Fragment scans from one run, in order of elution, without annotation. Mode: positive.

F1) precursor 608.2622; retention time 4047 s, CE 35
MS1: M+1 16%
strong (>30%): 590.282
medium (5-30%): 461.340
weak (<5%): 479.380

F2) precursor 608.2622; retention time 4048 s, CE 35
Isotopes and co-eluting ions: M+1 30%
strong (>30%): 590.424
medium (5-30%): 461.284 589.728
weak (<5%): 515.351 598.876

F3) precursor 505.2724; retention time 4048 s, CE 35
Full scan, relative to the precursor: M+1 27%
strong (>30%): 359.192
medium (5-30%): 168.963 209.104 313.221 413.220 487.169 488.313
weak (<5%): 162.966 177.174 181.019 195.056 207.108 235.156 237.026 249.139 251.193 277.283 303.193 317.232 325.378 327.279 352.909 384.173 430.963 431.778 445.399 496.198

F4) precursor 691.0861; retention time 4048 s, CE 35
strong (>30%): 615.398 672.364
medium (5-30%): 329.151 364.167 367.662 416.947 432.436 449.443 485.262 538.802 551.672 561.442 587.118 616.431 629.385 646.150 658.294 673.376 676.204
weak (<5%): 300.272 349.286 458.053 462.523 476.319 516.654 531.261 628.113 630.415

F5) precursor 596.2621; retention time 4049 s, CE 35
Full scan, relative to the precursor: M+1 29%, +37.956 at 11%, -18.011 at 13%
strong (>30%): 521.272 563.492 564.432 577.391 578.362
medium (5-30%): 259.057 301.142 314.713 386.405 417.317 435.290 449.207 453.178 454.414 464.135 467.370 499.385 522.617 546.477 549.902 552.438 560.583 567.487 586.523
weak (<5%): 348.366 475.164 493.183 507.534

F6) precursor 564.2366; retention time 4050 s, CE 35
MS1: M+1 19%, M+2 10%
strong (>30%): 520.445
medium (5-30%): 445.325 489.284 502.385
weak (<5%): 417.348 435.198 546.334

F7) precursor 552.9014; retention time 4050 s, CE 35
strong (>30%): 405.335 423.279 478.874 487.773 518.344 534.358 535.343 536.350 543.407
medium (5-30%): 305.201 324.235 358.320 359.333 412.464 435.444 441.877 450.419 459.742 462.845 470.490 474.544 477.471 488.486 493.162 519.577 520.882 522.893 544.118

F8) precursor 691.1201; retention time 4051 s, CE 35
strong (>30%): 561.245 615.355 672.591
medium (5-30%): 261.062 310.031 345.938 354.655 362.271 363.183 364.064 424.385 466.544 474.197 511.576 512.202 528.344 565.228 570.957 572.018 581.311 589.550 616.308 624.930 627.594 628.693 636.598 656.687 673.520

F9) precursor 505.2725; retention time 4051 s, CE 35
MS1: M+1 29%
strong (>30%): 359.319
medium (5-30%): 169.082 177.059 209.110 413.325 488.370 496.298
weak (<5%): 193.049 194.883 207.114 221.187 223.115 235.044 249.172 251.229 263.109 303.075 313.157 383.962 385.176 430.397 431.357 437.267 459.329 486.891

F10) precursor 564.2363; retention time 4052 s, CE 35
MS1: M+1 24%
strong (>30%): 520.336
medium (5-30%): 445.321
weak (<5%): 342.327 417.301 423.300 489.302 502.401 546.384

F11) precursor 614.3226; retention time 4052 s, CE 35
strong (>30%): 467.207 581.470 582.435 595.332 596.360
medium (5-30%): 378.401 398.737 417.308 450.828 453.402 481.227 485.064 504.221 533.671 539.250 540.433 542.567 549.750 563.650 564.427 567.427 570.155 578.368 580.750 585.724 591.935 597.444 605.358

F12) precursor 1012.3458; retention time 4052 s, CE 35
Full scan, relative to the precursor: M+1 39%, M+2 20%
strong (>30%): 808.376 883.375
medium (5-30%): 538.310 566.202 607.250 641.297 736.358 770.315 796.382 865.339 937.489 994.488
weak (<5%): 532.279 548.259 661.350 667.396 695.344 718.365 790.334 919.496

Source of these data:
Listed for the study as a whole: Petroselinum crispum, blank sample
Mass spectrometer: LTQ-FT (Thermo Fisher Scientific)
Sample: cultivar: Paramount; organism: Petroselinum crispum; treatment: cultivation shelf grown; tissue: root
Data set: LC-MS analysis of parsley
Accession: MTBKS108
